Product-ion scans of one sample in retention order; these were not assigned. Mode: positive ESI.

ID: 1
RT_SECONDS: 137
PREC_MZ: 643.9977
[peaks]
267.9377,8
283.3057,8
297.9273,7
329.0180,7
369.8404,8
384.9796,7
387.7785,11
436.9822,9
490.9598,10
602.0165,39
603.0126,8
637.9976,10
641.0095,32
644.0072,100

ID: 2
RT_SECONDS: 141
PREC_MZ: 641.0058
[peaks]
289.9443,15
311.9630,16
319.9494,14
344.8948,12
414.9724,21
442.7675,17
518.0069,21
537.1141,15
568.0266,13
602.0171,34
603.0267,23
624.8456,15
626.7773,19
640.9997,100

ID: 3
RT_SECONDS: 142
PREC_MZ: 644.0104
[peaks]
339.0726,6
416.3090,6
447.3378,6
459.0382,6
498.0388,6
538.0193,6
539.9996,6
602.0151,14
617.9806,9
641.0028,88
641.4996,11
642.0048,11
642.4849,7
644.0077,100

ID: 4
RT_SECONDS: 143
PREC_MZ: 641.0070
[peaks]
354.8898,24
390.9697,21
469.7448,30
470.0634,31
533.3767,30
547.1085,22
554.0195,36
581.9896,27
582.0231,33
602.0231,55
603.0290,26
620.9339,24
630.9755,25
641.0051,100

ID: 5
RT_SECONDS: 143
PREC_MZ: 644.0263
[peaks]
165.0004,21
227.9628,27
250.9451,25
274.9337,34
337.2039,42
436.6843,27
445.9381,27
503.1180,28
517.9911,43
541.9858,22
553.6334,22
602.0259,87
603.0206,34
641.0104,100

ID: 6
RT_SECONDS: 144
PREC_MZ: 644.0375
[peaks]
83.0226,22
213.0807,20
285.9470,20
306.9508,19
320.9029,23
514.6946,21
561.9963,24
578.5335,18
582.0226,18
593.3481,18
602.0197,73
641.0034,100
641.5062,75
642.2219,31

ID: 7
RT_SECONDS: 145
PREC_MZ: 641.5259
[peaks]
165.9394,71
243.9338,89
245.9341,63
289.9360,79
350.9333,63
368.3182,76
518.0180,76
534.7714,74
542.7725,66
552.9769,74
556.9494,63
588.3530,92
602.0312,84
602.0871,100

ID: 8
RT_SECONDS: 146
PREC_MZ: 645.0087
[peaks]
156.8913,87
301.3753,59
338.2261,76
396.4020,85
459.9921,100
480.8372,78
508.8812,61
512.9560,48
524.3849,54
532.8089,54
583.1271,74
620.7435,74
624.0407,52
645.0040,100

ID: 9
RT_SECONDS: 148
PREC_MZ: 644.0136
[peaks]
204.9732,10
210.1550,6
269.9263,6
348.9687,5
410.9060,5
442.8930,6
518.0014,6
539.9966,7
554.7656,5
602.0140,21
610.8942,5
641.0021,32
642.0040,12
644.0168,100

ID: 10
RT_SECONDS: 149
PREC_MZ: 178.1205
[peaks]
76.0398,8
119.0486,16
132.9607,4
135.9469,8
145.9930,6
149.0110,12
150.0170,8
158.9422,8
163.9987,7
165.9833,4
168.0039,8
178.1235,100

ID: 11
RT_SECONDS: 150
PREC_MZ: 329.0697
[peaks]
182.0624,14
194.0622,13
210.0537,17
210.0924,15
212.1079,17
238.0870,97
239.0902,28
256.1003,23
282.0775,61
283.0821,9
284.1298,31
285.1276,9
310.1083,100
311.1124,25

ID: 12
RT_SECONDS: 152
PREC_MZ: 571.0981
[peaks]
279.0916,10
293.0141,20
301.0735,100
302.0757,17
303.0704,5

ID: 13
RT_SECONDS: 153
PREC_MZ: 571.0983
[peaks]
279.0920,5
293.0150,18
301.0729,100
302.0753,14

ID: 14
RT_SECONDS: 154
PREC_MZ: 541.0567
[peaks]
156.0121,45
271.0325,100
272.0350,13
273.0281,10

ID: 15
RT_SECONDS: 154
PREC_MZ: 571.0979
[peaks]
293.0130,22
301.0740,100
302.0770,14
303.0743,4

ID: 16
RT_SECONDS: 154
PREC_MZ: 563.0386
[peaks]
156.0106,8
271.0327,17
273.0235,4
279.0895,5
293.0135,100
294.0163,13
295.0076,9
311.0237,12
345.0016,8
363.0105,8

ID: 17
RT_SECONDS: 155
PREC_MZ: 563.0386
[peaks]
156.0131,4
271.0308,9
293.0149,100
294.0178,15
295.0120,9
311.0239,7
363.0108,10

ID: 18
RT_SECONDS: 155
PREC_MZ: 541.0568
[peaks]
156.0111,50
271.0321,100
272.0350,15
273.0292,7

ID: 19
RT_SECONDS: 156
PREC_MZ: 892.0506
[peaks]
156.0115,19
157.0116,6
271.0332,68
272.0281,8
329.9526,7
358.9614,6
488.6569,6
540.0117,6
558.0158,10
564.0090,8
621.9545,7
622.0280,100
623.0335,28
640.5099,7

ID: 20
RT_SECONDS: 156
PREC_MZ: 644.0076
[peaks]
83.0633,8
146.9431,12
311.9561,9
368.0266,8
373.0266,8
518.0013,10
521.3674,11
593.8914,8
602.0215,18
603.4632,8
640.4855,8
641.0084,24
641.4853,9
644.0037,100

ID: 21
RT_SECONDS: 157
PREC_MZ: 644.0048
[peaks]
274.9403,7
298.9809,10
373.9817,12
374.8018,8
452.6724,8
474.9203,11
561.9908,13
596.9266,8
602.0341,13
618.9124,10
641.0043,45
641.5044,10
641.5732,9
644.0073,100

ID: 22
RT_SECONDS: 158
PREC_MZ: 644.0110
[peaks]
206.9663,6
223.9607,6
294.9508,7
360.0218,6
500.8742,7
573.4713,8
581.9984,9
593.9681,6
597.9585,7
600.8939,6
602.0291,27
641.0060,30
641.5143,9
644.0104,100

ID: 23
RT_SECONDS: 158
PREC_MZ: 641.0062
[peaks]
156.0755,44
159.0838,62
228.9688,66
294.9274,47
420.8042,45
466.9195,38
476.7629,38
485.7517,39
494.9889,38
496.9790,41
542.0052,38
602.0120,83
617.0709,69
641.0078,100

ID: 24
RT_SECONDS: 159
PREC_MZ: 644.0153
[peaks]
208.9039,9
235.9800,8
452.9209,9
493.8518,9
527.5382,9
572.8293,10
581.8622,10
602.0182,17
611.7552,11
641.0096,30
641.5103,18
641.7180,9
642.5133,12
644.0071,100

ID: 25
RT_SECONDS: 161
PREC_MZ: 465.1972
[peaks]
135.1187,10
155.9700,6
255.1134,9
271.0354,9
272.8696,10
358.8369,6
384.9286,6
394.9808,8
413.8377,6
443.2406,9
454.1459,9
461.8546,8
462.2401,8
465.1974,100

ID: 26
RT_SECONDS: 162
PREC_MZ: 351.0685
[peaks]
97.0690,5
173.0936,49
175.0996,4
205.0874,16
238.9025,8
288.9826,6
300.9187,9
315.0224,5
315.1626,7
329.9425,5
330.9922,7
349.1159,6
349.1813,6
351.0683,100

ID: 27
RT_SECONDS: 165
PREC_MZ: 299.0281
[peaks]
120.0434,26
121.0481,6
136.0386,15
136.1228,8
148.0499,23
149.9392,6
184.0062,93
204.9322,6
214.0093,6
226.0093,9
240.8780,6
247.1329,5
283.1704,6
299.0303,100

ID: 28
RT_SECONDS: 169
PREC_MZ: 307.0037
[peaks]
108.0415,4
156.0101,8
181.0113,5
195.0672,3
196.1223,4
196.2369,4
205.9844,6
231.9895,3
239.1122,4
281.9561,4
288.0138,3
305.0128,5
305.1694,3
307.0051,100

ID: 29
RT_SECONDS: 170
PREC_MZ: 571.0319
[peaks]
156.0116,55
157.0138,4
285.0211,100
286.0235,14
287.0185,38
288.0209,5

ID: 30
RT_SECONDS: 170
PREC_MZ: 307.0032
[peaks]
89.0586,3
108.0466,4
156.0206,4
187.9750,2
203.0872,2
205.9763,3
210.0524,2
214.1031,2
234.8887,3
238.0829,4
242.1078,2
278.9840,3
305.1617,3
307.0051,100

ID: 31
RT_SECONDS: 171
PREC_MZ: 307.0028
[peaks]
92.0446,3
108.0438,2
130.0181,2
158.0023,2
188.9754,3
199.1712,2
238.9906,2
241.0377,2
270.9952,3
271.0378,3
285.8321,3
305.0049,5
305.1652,7
307.0044,100

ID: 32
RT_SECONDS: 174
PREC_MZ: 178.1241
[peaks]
119.0484,22
148.0841,6
150.0165,6
154.9397,7
161.0742,4
161.1009,6
171.9593,5
178.1223,100

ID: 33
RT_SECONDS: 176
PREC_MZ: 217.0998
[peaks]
84.0441,44
92.0583,54
133.9341,25
135.0033,32
143.0133,100
159.0090,35
166.0016,30
169.9533,30
210.9061,30

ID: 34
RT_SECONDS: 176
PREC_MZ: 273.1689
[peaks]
157.0114,7
158.9815,8
167.0215,11
171.1448,11
186.9359,9
219.0523,9
230.8958,10
232.9131,12
232.9351,7
250.0288,11
273.1693,100

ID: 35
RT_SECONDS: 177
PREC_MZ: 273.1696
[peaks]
100.9899,10
156.0093,12
157.0230,6
174.9877,12
217.1275,9
229.0087,6
238.9250,5
252.9538,9
254.2455,6
266.9574,7
273.1675,100

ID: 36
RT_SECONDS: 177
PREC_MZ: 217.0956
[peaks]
84.9586,60
133.9164,50
140.0037,68
149.8762,48
149.9778,78
159.0067,46
172.9527,100
174.9505,56
194.9436,62
194.9917,36

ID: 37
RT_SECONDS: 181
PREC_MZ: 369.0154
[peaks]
136.9894,100
194.9884,57
249.1937,73
254.8862,55
262.9387,67
270.9909,63
274.0204,53
288.9507,78
297.9768,80
307.0205,86
318.2009,67
357.2397,59
357.9949,67
365.1599,57

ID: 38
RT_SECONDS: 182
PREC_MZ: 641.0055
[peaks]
310.9937,31
311.9560,29
314.9483,33
387.0080,45
432.7860,36
440.9961,31
490.0743,48
513.6114,38
520.0035,30
537.9562,37
562.8231,36
602.0251,100
622.0272,66
628.9644,57

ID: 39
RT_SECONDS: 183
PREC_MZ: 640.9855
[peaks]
153.0180,55
186.9221,70
339.0168,48
379.9674,50
467.0189,48
533.0355,61
555.0912,52
558.3249,63
562.0019,50
586.1547,61
602.0386,100
611.8969,50
617.1523,46
620.0300,55

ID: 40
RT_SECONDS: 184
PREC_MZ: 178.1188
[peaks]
119.0481,100
120.0509,40
125.9636,43
130.9986,43
132.0450,50
164.9910,60
166.1640,77
175.0029,65

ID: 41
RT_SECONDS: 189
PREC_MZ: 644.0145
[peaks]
210.8985,7
342.9258,5
413.9829,7
428.9465,7
477.9853,6
561.7275,5
581.4512,5
582.0214,7
597.1392,6
602.0358,12
640.9959,20
641.2712,7
641.5043,10
644.0106,100

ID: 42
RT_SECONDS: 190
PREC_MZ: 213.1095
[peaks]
84.9625,17
102.9692,9
138.9935,8
143.9932,7
149.9393,9
162.0084,6
167.1410,5
170.9589,7
188.9643,6
194.0748,8
195.1294,8
213.1096,100

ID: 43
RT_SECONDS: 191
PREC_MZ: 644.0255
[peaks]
179.0142,15
190.9088,17
231.0309,27
259.0255,18
337.1923,16
346.0438,17
415.1558,16
521.7382,16
581.4589,16
602.0121,72
627.0272,16
630.5377,24
640.9938,100
641.6432,16

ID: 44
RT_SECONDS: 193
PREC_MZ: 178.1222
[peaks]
91.0523,11
98.9791,7
119.0487,23
135.9217,5
135.9446,9
153.9565,11
164.9942,6
172.9760,8
178.1240,100

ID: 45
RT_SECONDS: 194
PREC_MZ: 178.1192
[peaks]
91.0542,5
119.0454,11
156.9501,5
160.0794,4
178.1226,100

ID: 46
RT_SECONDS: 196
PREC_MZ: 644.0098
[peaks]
211.0016,7
265.0300,7
289.0282,8
323.9319,6
425.0112,6
441.9937,8
485.4203,7
602.0252,9
627.0725,6
641.0040,13
641.3446,15
641.5093,14
641.9915,8
644.0087,100

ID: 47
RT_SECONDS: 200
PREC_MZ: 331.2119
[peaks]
107.0721,4
115.9554,4
143.1101,5
232.0862,5
254.8778,7
273.0468,5
293.0185,7
294.9138,4
326.9063,9
329.0803,6
329.1241,5
329.1970,22
329.2335,5
331.2109,100

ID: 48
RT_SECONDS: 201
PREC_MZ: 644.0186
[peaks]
189.9650,27
257.1283,26
272.9348,26
341.0272,31
400.6923,27
417.9727,29
554.9116,31
559.1261,38
580.6332,27
600.2361,33
602.0146,35
641.0158,100
641.7726,33
642.0082,46

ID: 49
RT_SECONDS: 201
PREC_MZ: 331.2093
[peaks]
155.9760,5
167.0712,5
195.9848,5
198.9897,4
207.9335,3
229.1107,4
274.8362,4
279.1252,4
287.1070,3
301.1549,3
321.2261,7
329.0359,5
329.1910,16
331.2079,100

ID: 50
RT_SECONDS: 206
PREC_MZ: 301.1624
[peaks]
83.0874,7
91.0541,9
95.0870,7
140.1840,8
148.9343,7
194.9398,10
196.9294,8
199.1729,8
212.9507,10
213.1274,7
249.9498,7
279.0856,9
299.1369,7
301.1614,100

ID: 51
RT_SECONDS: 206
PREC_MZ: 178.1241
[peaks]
76.9275,9
86.0960,9
91.0570,19
119.0491,13
119.0882,8
132.0042,6
178.1228,100

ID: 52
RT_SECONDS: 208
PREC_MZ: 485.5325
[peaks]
125.9962,10
156.0116,16
160.0266,12
173.0787,30
174.0844,11
240.2469,10
246.1184,12
254.9257,16
301.1620,10
305.0333,12
311.0828,47
312.0797,10
312.1031,11
385.0463,100

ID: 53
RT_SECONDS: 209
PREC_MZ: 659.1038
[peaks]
156.0121,6
174.9818,8
311.0625,10
311.0795,12
313.9929,6
349.0361,100
350.0406,13
351.0327,20
351.1744,7
385.0496,14
387.0380,8
505.0568,7
645.1107,6
659.1008,26

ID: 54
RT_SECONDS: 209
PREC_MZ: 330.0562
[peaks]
93.0564,8
108.0443,15
156.0124,18
156.0760,21
173.0576,8
213.9889,6
218.0238,6
230.0477,14
231.9962,7
245.1010,9
248.0545,11
250.0061,10
311.0803,30
330.0561,100

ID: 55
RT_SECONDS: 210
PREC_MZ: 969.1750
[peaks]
311.0817,13
333.0640,13
355.0428,34
367.0401,9
370.0288,7
385.0507,59
386.0515,13
403.0655,6
513.0719,6
513.5942,4
659.1034,100
660.1027,41
661.1000,19
662.0898,7

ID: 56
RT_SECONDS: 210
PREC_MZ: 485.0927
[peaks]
156.0171,11
156.0763,29
173.0582,7
173.0802,7
218.0276,10
311.0823,100
312.0815,10
313.0829,9
330.0518,13
369.0236,10
385.0483,80
386.0611,7
387.0332,8
388.0249,7

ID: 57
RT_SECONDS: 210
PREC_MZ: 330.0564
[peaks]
92.0494,10
108.0422,9
139.0282,7
139.0757,6
156.0091,16
156.0779,38
230.0476,11
240.0341,7
245.1029,9
307.2197,13
308.1451,11
311.0832,19
312.0796,9
330.0564,100

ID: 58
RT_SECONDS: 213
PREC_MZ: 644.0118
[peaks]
165.0704,10
332.9527,8
333.0670,26
334.0606,7
384.8272,9
433.8335,6
502.0404,7
503.7821,6
582.1689,6
583.0102,9
586.5699,9
613.3780,8
640.9979,9
644.0145,100

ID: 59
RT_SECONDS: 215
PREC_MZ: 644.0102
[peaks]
179.0172,10
245.1138,9
286.8743,10
501.9943,8
502.1360,8
522.9985,14
558.0288,8
602.0262,23
622.0294,11
626.7858,9
641.0004,16
641.5068,16
642.0220,14
644.0134,100

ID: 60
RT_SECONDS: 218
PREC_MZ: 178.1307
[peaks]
90.9482,11
91.0529,44
114.9731,19
115.9963,15
119.0481,100
135.9267,10
141.9400,14
147.0469,15
163.0276,12
166.0405,21
172.9459,14
172.9856,10
175.1200,15

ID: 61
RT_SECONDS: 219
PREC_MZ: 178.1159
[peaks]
91.0540,71
96.0525,28
116.0026,26
119.0188,58
119.0495,100
128.9495,52
164.9741,30

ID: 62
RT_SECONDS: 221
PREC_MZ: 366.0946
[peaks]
117.0915,11
125.9891,9
149.9437,10
179.0123,6
189.0485,8
190.0023,14
230.9151,7
269.9970,6
294.8215,7
297.0553,8
316.8910,6
325.2160,9
359.2520,6
366.0985,100

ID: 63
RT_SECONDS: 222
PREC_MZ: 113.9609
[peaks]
90.9469,96
100.9416,12
108.9576,42
113.9637,100

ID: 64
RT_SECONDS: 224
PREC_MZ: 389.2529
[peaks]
89.9973,5
115.9597,5
227.1737,4
233.1664,5
287.0602,6
288.9519,4
300.8702,5
316.7542,7
337.8513,4
342.9012,6
360.0100,6
377.0014,6
387.2328,4
389.2497,100

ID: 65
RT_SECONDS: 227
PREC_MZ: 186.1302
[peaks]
75.0237,10
77.0039,10
84.9597,7
95.0163,9
124.0878,7
127.0939,23
142.1104,6
145.1044,23
161.9753,7
163.0816,7
163.1153,100
176.1182,7
181.1292,19
186.1299,7

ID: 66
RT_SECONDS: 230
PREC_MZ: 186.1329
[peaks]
77.0038,10
79.0221,10
84.9589,7
128.9533,7
137.0559,11
139.0511,8
145.1129,23
162.0091,7
162.9459,7
163.1141,100
163.9430,7
164.1182,10
181.1251,63
181.9532,22

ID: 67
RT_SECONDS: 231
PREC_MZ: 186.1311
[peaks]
75.0243,10
79.0222,7
93.0370,6
117.9773,9
121.0642,7
126.0367,7
145.1042,7
146.1095,7
153.9453,6
163.1155,100
163.9378,8
173.0522,9
181.1240,45
186.1320,44

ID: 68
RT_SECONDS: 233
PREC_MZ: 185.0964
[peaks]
93.0354,8
93.0722,6
99.0417,7
118.9480,6
127.0921,26
131.9648,6
144.9685,8
145.1059,33
155.9756,7
159.9756,12
163.1146,100
173.9983,11
179.1087,6
181.1227,55

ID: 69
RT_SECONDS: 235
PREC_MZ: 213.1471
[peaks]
112.0383,8
112.9432,5
117.9944,6
125.9866,7
144.0348,12
164.0897,6
188.9659,9
195.1206,7
201.9250,6
205.0598,4
206.9383,6
213.1460,100

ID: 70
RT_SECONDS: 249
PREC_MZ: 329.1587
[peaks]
101.0234,7
164.8737,7
186.0488,7
198.0983,8
217.1271,7
258.0823,7
282.0770,45
283.0860,10
293.2064,6
300.0858,32
303.0066,7
311.0369,6
324.8569,6
329.1591,100

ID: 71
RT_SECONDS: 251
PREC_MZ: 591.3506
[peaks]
233.1342,11
278.1908,100
279.1943,25

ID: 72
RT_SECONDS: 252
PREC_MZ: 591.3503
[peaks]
233.1336,12
278.1909,100
279.1944,15

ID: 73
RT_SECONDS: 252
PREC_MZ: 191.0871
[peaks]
101.0603,3
142.0656,5
150.9018,5
153.0708,4
165.0705,12
166.0749,3
167.0786,4
185.9263,3
191.0854,100

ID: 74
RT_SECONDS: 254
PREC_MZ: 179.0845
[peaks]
83.0835,4
91.0498,5
97.9710,3
119.0506,7
134.9427,3
152.9898,4
172.9542,6
179.0853,100

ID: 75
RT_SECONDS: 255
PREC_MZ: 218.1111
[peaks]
87.0429,13
155.9337,12
178.0786,13
194.9492,17
202.0765,56
202.9615,16
203.0840,49
215.0810,16
216.0864,36
218.1087,100

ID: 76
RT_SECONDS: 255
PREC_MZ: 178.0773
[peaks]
119.0510,48
149.0886,10
167.0180,8
172.9928,7
178.0774,100

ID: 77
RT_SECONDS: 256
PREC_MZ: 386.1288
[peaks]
116.0490,6
133.9757,7
156.0172,9
171.0839,7
178.9715,8
225.9760,5
229.1078,32
230.1120,17
231.1236,24
296.9100,5
342.8445,7
363.4362,6
371.0293,5
386.1313,100

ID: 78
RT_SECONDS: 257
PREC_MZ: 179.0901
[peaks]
91.0562,80
93.0673,52
119.0563,70
133.0367,78
176.0665,100

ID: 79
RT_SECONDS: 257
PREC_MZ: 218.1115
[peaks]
111.0431,13
121.1002,16
125.0332,13
169.9488,14
170.9837,14
172.9507,12
176.9846,15
188.9760,23
203.0854,40
204.0977,19
207.0523,17
215.0840,13
218.1135,100

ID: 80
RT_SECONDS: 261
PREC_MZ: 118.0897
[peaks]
112.0270,4
115.0540,3
118.0860,100

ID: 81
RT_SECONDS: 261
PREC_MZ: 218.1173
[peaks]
133.0165,32
149.0090,49
176.9526,53
202.0794,42
203.0891,100
215.0819,34

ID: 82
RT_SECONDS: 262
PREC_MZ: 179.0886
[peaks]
84.0423,8
91.0554,5
95.0864,8
119.0474,18
126.9713,6
155.9794,8
156.0628,9
163.1130,8
176.0589,8
177.0761,10
179.0852,100

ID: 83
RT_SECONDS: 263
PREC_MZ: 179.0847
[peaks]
91.0553,10
119.0494,11
120.0559,6
130.0637,5
155.9726,4
163.1569,5
165.9917,7
176.0647,6
179.0868,100

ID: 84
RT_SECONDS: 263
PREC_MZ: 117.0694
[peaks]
115.0556,13
117.0692,100

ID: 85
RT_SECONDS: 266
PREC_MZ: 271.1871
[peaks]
89.0678,10
94.0732,11
117.0701,9
159.1309,6
204.9651,6
213.1483,8
225.9945,11
249.9173,7
271.1893,100

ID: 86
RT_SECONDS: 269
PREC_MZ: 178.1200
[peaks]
90.0509,8
119.0486,8
131.0837,4
141.9582,5
143.9744,5
153.9172,4
155.9751,15
167.0223,10
168.1487,6
172.9328,3
172.9546,4
178.1232,100

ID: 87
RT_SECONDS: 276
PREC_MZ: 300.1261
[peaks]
184.1122,16
185.1163,4
212.1053,13
268.0970,100
269.1000,11
286.1073,7

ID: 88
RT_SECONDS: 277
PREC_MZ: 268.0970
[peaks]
99.0461,3
136.0645,3
152.0559,2
153.0574,2
168.0822,6
169.0940,5
184.1117,21
186.9294,3
212.1092,19
212.1552,5
213.1117,4
239.1542,2
244.9727,2
268.0983,100

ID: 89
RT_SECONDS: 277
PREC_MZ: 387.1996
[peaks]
89.0488,4
94.0711,5
123.1190,8
174.9960,5
283.1290,4
283.1621,4
318.1241,6
322.0995,5
336.9613,4
341.1956,19
345.9760,4
357.0143,4
385.2555,6
387.1975,100

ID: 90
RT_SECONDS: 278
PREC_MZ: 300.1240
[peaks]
184.1126,16
212.1083,13
268.0983,100
269.1010,24
286.1094,12
287.1096,4
300.1219,5

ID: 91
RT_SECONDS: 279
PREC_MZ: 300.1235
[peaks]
184.1134,14
212.1066,9
268.0967,100
269.1007,13
286.1099,14
287.1121,6
300.1240,6

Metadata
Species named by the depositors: Homo sapiens
Mass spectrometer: maXis
Preparation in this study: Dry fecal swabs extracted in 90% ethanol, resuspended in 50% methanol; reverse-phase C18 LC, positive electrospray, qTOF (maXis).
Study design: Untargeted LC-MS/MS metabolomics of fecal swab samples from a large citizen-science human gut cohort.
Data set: AmericanGut3K dataset
